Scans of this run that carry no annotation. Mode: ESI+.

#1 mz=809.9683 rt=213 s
360.1822 100
263.1235 28
361.1853 25
638.3516 6
264.1270 5
200.1184 4
362.1883 3
459.2567 3
229.1355 3
245.0969 3

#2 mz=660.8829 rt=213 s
245.0977 100
344.1716 75
583.3225 59
341.1713 53
244.1122 52
227.0841 47
342.1709 44
183.1264 41
296.1841 35
455.2612 32
211.1239 30
197.1072 29
120.0504 28
199.0870 26

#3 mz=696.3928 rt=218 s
245.0967 100
583.3232 42
200.1186 38
342.1701 23
455.2604 23
244.1139 16
638.3534 16
120.0503 15
229.1352 14
584.3254 14
472.2874 13
70.0264 13
211.1239 13
217.1140 13

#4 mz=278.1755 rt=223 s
191.0635 100
218.0896 69
233.1142 65
117.0390 60
205.0804 54
105.0373 54
91.0192 46
155.0594 38
179.0623 34
204.0721 33
203.0647 32
178.0545 29
278.1747 26
192.0696 24

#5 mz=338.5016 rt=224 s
110.0393 100
244.1490 52
147.0861 28
129.0727 24
70.0262 23
84.0447 19
120.0505 19
130.0575 16
217.1136 15
266.1445 11
248.1327 10
226.1364 10
240.1139 9
155.0670 8

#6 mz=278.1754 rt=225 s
191.0638 100
218.0899 66
117.0391 61
233.1141 59
105.0371 50
205.0807 49
91.0192 46
179.0617 37
155.0598 36
203.0649 35
204.0723 34
178.0544 30
129.0405 24
192.0696 23

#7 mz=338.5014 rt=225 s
110.0393 100
244.1480 54
129.0734 28
147.0862 26
70.0262 23
84.0446 19
130.0571 17
217.1131 17
120.0498 16
226.1363 15
266.1448 14
313.1758 9
249.1167 7
248.1329 7

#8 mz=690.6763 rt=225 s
428.2078 100
331.1498 41
229.1360 35
323.1601 29
120.0500 27
211.1242 26
429.2076 25
226.0997 25
363.1918 22
183.1270 21
245.0981 20
673.3419 20
583.3233 20
269.0918 19

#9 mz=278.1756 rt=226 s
191.0636 100
218.0894 69
117.0389 68
233.1141 60
205.0804 56
105.0370 56
91.0192 47
179.0617 39
155.0597 38
203.0643 38
204.0721 37
178.0542 31
129.0406 28
192.0692 28

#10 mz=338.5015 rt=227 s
110.0392 100
244.1477 51
147.0863 27
70.0262 26
129.0730 26
84.0445 16
120.0504 15
130.0569 15
217.1143 14
266.1461 12
313.1749 10
226.1349 8
155.0661 8
248.1345 8

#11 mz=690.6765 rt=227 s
428.2069 100
331.1500 40
229.1357 31
120.0500 28
323.1592 24
226.0998 24
429.2111 23
269.0905 22
673.3425 19
682.3515 18
395.2192 18
278.1351 17
485.2346 17
195.0915 17

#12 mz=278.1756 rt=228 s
191.0638 100
218.0897 67
117.0392 66
233.1145 62
105.0372 60
205.0802 54
91.0193 45
155.0598 38
204.0716 36
179.0617 35
203.0649 35
178.0544 31
205.0550 30
129.0408 27

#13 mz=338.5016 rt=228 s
110.0393 100
244.1481 56
147.0862 30
129.0733 24
70.0259 22
84.0445 20
217.1136 20
130.0572 18
120.0500 17
266.1458 11
313.1742 10
155.0667 10
226.1348 9
226.1089 8

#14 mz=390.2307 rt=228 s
188.1210 100
132.0518 59
277.1396 41
120.0501 29
231.1305 23
245.1474 15
189.1247 15
105.0368 7
110.0397 7
133.0553 7
278.1437 6
130.0358 6
273.1451 6
174.1038 5

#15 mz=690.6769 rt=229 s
428.2076 100
331.1503 39
229.1366 29
226.0996 26
429.2099 25
323.1593 24
120.0504 22
682.3523 18
269.0909 18
673.3429 18
278.1339 17
397.1584 17
195.0915 17
212.1201 14

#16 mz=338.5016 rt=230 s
110.0391 100
244.1481 49
129.0729 29
70.0262 28
147.0860 26
84.0446 21
130.0570 18
217.1138 17
120.0502 16
266.1447 10
155.0670 10
226.1361 8
313.1741 8
248.1337 7

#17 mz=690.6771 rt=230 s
428.2076 100
331.1509 43
120.0504 29
229.1367 29
226.0996 25
269.0910 24
323.1594 23
429.2106 21
278.1357 19
485.2347 17
682.3521 17
380.1616 15
195.0920 15
673.3436 14

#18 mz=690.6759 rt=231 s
428.2069 100
331.1499 43
120.0505 26
269.0917 24
229.1356 24
429.2096 23
226.0991 23
323.1591 23
673.3423 16
397.1573 16
278.1359 16
195.0909 14
380.1618 14
682.3522 14

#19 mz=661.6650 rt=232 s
341.1711 100
244.1121 76
342.1752 24
120.0506 16
269.0907 15
278.1358 14
147.0497 14
397.1566 14
229.1366 13
296.1479 11
245.1082 11
395.2221 9
380.1611 9
485.2365 9

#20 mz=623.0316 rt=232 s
540.0041 100
623.0312 86
477.9848 36
558.0153 35
393.9625 24
475.9894 22
455.9832 20
413.9704 16
415.9653 13
331.9427 13
541.0072 9
351.9507 8
457.9766 7
289.9297 7

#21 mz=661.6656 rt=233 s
341.1713 100
244.1120 69
120.0500 21
342.1747 21
269.0906 17
278.1356 13
245.1101 12
147.0501 12
380.1618 11
296.1469 9
229.1368 9
363.1688 9
397.1571 9
485.2370 8

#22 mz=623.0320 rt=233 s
540.0037 100
623.0319 83
477.9845 38
558.0153 30
393.9630 23
475.9893 21
455.9825 20
413.9706 14
415.9657 13
331.9424 13
541.0068 8
351.9496 8
289.9296 7
457.9768 6

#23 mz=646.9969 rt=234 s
428.2063 100
331.1506 37
229.1364 33
120.0504 31
363.1687 29
323.1605 28
226.0992 25
429.2099 23
266.1073 20
296.1490 19
360.1813 19
419.7103 19
628.2957 18
278.1360 18

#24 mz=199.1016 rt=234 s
199.1017 100
183.0688 36
121.0459 30
128.0329 27
129.0405 21
184.0773 20
98.9416 19
91.0194 15
143.0456 15
167.0490 11
115.0224 10
139.0578 10
197.0856 8
122.0525 6

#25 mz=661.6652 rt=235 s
341.1715 100
244.1115 78
120.0498 20
342.1736 20
147.0498 15
245.1109 14
278.1353 12
380.1622 12
296.1477 11
485.2348 11
269.0907 11
229.1364 10
397.1569 9
395.2205 8

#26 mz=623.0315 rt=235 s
540.0032 100
623.0311 84
477.9840 37
558.0141 33
475.9890 23
393.9630 22
455.9815 20
415.9656 16
413.9696 13
331.9429 13
183.1261 11
351.9505 10
541.0059 9
273.1201 9

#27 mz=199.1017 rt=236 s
199.1014 100
183.0690 40
121.0454 30
98.9420 26
91.0191 20
128.0322 20
184.0784 17
197.0858 15
129.0406 14
116.9547 13
143.0460 10
167.0472 9
115.0231 7
139.0592 7

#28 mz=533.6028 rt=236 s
116.0399 100
110.0391 62
227.0846 46
129.0725 41
70.0264 37
169.1093 34
229.1365 30
226.1371 27
266.1443 27
197.1071 21
326.1607 18
136.0477 16
217.1133 15
526.2418 15

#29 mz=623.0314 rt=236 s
540.0030 100
623.0313 86
477.9841 38
558.0154 33
475.9887 25
393.9623 24
455.9825 21
273.1192 15
413.9698 15
415.9652 14
331.9422 13
183.1268 13
351.9489 11
301.1161 10

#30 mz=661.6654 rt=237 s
341.1707 100
244.1118 76
342.1744 23
120.0500 19
269.0911 15
147.0497 13
245.1125 13
278.1360 13
397.1558 12
380.1634 10
485.2360 9
227.0840 9
395.2200 9
229.1365 9

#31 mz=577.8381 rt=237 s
229.1358 100
211.1243 89
251.1331 85
223.1361 78
183.1258 54
326.1954 40
110.0391 32
245.1472 27
188.1209 27
461.2810 23
116.0395 22
273.1457 21
70.0258 21
120.0499 19

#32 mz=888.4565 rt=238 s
383.2203 100
229.1362 56
384.2239 23
359.1503 23
286.1620 19
155.0551 10
344.1720 10
230.1402 8
506.2245 5
70.0258 5
337.2131 5
227.0839 5
627.3526 5
217.1147 4

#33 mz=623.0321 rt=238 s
540.0034 100
623.0313 83
477.9849 38
558.0145 31
475.9895 23
393.9625 22
455.9822 20
413.9691 14
415.9647 13
331.9428 12
541.0052 10
351.9493 9
289.9289 8
457.9766 6

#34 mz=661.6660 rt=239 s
341.1715 100
244.1119 73
342.1736 20
120.0501 16
278.1352 14
245.1144 14
397.1580 13
395.2209 11
147.0495 11
269.0918 11
229.1352 10
485.2344 10
296.1467 9
380.1629 9

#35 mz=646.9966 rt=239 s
428.2071 100
331.1507 40
266.1089 36
120.0500 35
363.1676 30
226.0992 29
323.1591 27
616.8290 24
429.2103 24
278.1358 23
110.0396 22
395.2206 22
244.1110 21
419.7104 21

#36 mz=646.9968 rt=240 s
428.2071 100
120.0503 46
331.1512 45
363.1676 35
266.1101 34
429.2085 31
296.1443 28
323.1595 27
229.1362 26
110.0393 25
419.7115 24
278.1343 23
226.1004 23
183.1259 22

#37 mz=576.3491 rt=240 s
223.1368 100
211.1241 74
251.1330 74
183.1264 71
110.0388 57
229.1359 33
326.1968 29
432.2048 24
116.0401 23
178.1100 21
129.0731 19
224.1396 19
120.0501 18
252.1363 17

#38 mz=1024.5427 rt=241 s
539.2838 100
295.1519 88
392.2102 84
652.3709 69
583.3232 58
245.0969 45
511.2882 40
540.2869 38
653.3751 28
314.1745 23
393.2137 21
355.1517 20
780.4302 20
584.3251 19

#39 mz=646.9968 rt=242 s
428.2084 100
355.2533 50
120.0496 44
331.1513 36
419.7124 35
266.1093 34
323.1606 33
373.2653 32
363.1703 30
110.0393 29
278.1351 28
616.8270 26
296.1453 26
628.2927 24

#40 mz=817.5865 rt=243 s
355.2533 100
373.2647 77
356.2567 29
374.2682 22
337.2416 15
391.2751 6
229.1367 6
159.0920 5
70.0260 4
244.1138 4
357.2606 4
375.2736 4
161.1066 3
338.2437 3

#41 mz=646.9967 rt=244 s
428.2066 100
331.1502 51
120.0505 40
266.1082 40
226.1008 39
323.1600 37
429.2079 34
644.3633 34
363.1694 30
419.7135 29
195.0909 29
244.1125 24
278.1362 24
395.2193 23

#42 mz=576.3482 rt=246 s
223.1362 100
251.1333 85
183.1265 75
211.1236 64
110.0395 60
70.0262 27
326.1953 24
116.0391 24
229.1371 22
224.1384 21
178.1100 18
120.0499 17
129.0730 15
212.1269 12

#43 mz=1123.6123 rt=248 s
539.2831 100
652.3709 76
295.1517 73
392.2108 71
344.1711 62
583.3222 54
511.2878 39
540.2866 34
653.3741 28
472.2350 27
780.4307 25
584.3247 20
454.2236 18
781.4369 16

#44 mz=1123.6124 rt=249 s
539.2842 100
295.1514 79
392.2110 68
652.3721 64
344.1711 62
583.3219 54
511.2888 39
540.2848 32
780.4312 24
653.3760 24
472.2366 20
584.3250 20
314.1753 19
454.2231 18

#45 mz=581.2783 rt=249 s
581.2771 100
531.7423 96
532.2418 81
70.0263 49
395.6846 42
120.0503 40
508.7390 40
467.2199 38
129.0728 37
532.7427 32
110.0389 30
229.1372 29
523.2328 25
116.0392 24

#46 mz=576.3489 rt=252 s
223.1363 100
251.1328 73
183.1255 63
211.1237 57
110.0392 54
326.1958 27
178.1107 26
116.0390 25
70.0265 20
229.1366 18
224.1398 14
129.0729 13
184.1294 12
461.2822 12

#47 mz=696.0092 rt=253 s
428.2071 100
331.1483 48
226.1003 42
120.0502 39
323.1576 38
229.1362 29
429.2070 27
70.0263 25
341.1718 25
195.0898 22
278.1356 22
395.2211 22
244.1119 20
116.0397 19

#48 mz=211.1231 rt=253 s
110.0391 100
122.0542 81
70.0267 35
154.0490 20
156.0535 20
138.0984 19
169.0510 19
211.1242 17
121.0452 17
114.0605 16
93.0094 14
83.0228 12
86.0608 9
152.0437 8

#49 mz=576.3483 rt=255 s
223.1363 100
183.1267 84
211.1246 80
251.1341 75
110.0393 48
326.1957 35
178.1095 26
116.0393 22
229.1352 19
212.1279 18
252.1364 18
70.0258 15
461.2799 14
224.1397 14

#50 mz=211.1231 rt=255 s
110.0394 100
154.0476 34
70.0265 32
122.0544 15
98.0261 14
169.0512 13
211.1224 13
93.0103 12
138.0979 11
84.0441 10
83.0227 10
193.1014 9
95.0273 8
183.1271 8

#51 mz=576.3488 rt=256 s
223.1364 100
211.1236 88
251.1334 83
183.1267 76
110.0393 56
326.1954 44
229.1371 18
116.0391 18
224.1399 17
120.0506 17
178.1112 17
212.1251 16
129.0728 15
70.0263 13

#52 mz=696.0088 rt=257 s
428.2079 100
331.1501 34
323.1602 29
120.0512 27
244.1139 24
278.1371 21
226.0992 21
341.1671 20
429.2141 19
212.1200 18
195.0920 18
542.2643 15
229.1334 15
395.2205 15

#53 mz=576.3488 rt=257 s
223.1360 100
183.1262 86
211.1246 84
251.1331 82
110.0391 58
178.1105 29
326.1951 27
116.0393 25
252.1361 19
70.0262 17
120.0506 16
576.3495 15
129.0728 14
138.0376 14

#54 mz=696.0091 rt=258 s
428.2078 100
331.1494 41
429.2103 37
120.0501 34
323.1609 33
226.0987 33
341.1702 28
493.2390 22
195.0919 22
278.1345 21
244.1095 20
229.1357 19
296.1461 19
395.2248 19

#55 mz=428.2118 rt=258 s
110.0389 100
70.0262 68
380.1629 52
217.0999 45
269.0908 44
129.0733 42
397.1570 41
235.1017 37
266.1104 36
166.0355 33
183.1277 31
363.1690 27
116.0397 23
207.1021 23

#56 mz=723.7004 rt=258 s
374.1528 100
211.1247 81
402.1505 67
527.2792 56
326.1952 53
183.1258 45
323.1608 33
375.1557 27
120.0500 25
380.1653 24
428.2059 23
212.1223 22
229.1369 22
528.2825 22

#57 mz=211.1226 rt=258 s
110.0390 100
70.0267 40
138.1000 24
98.0254 23
156.0526 22
194.1065 14
211.1202 13
93.0108 13
84.0447 13
169.0539 12
83.0221 12
154.0473 12
179.0835 11
162.0780 10

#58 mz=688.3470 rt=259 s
335.1388 100
428.2076 99
183.1265 62
211.1233 60
363.1346 52
331.1499 50
120.0499 41
226.0991 37
269.0915 36
268.0560 35
380.1611 29
278.1357 29
397.1573 28
323.1599 27

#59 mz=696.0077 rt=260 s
428.2058 100
331.1486 51
323.1609 40
226.1007 34
120.0505 33
341.1705 24
429.2154 21
278.1341 20
296.1484 19
229.1367 19
395.2191 19
244.1151 18
493.2368 17
195.0917 15

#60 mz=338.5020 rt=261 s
110.0392 100
244.1476 57
129.0730 43
136.0476 39
147.0860 35
84.0447 26
70.0262 23
130.0571 23
120.0502 20
217.1138 18
165.0304 14
266.1458 13
226.1362 12
123.0140 10

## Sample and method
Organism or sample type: Paenibacillus
MS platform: impact HD
Study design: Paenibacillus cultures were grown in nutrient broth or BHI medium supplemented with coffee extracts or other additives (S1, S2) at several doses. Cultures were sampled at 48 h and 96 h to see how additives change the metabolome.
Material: bacterial culture extract
Time: 48 h
Medium: BHI
Data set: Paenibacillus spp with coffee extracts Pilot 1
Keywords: Paenibacillus, Coffee
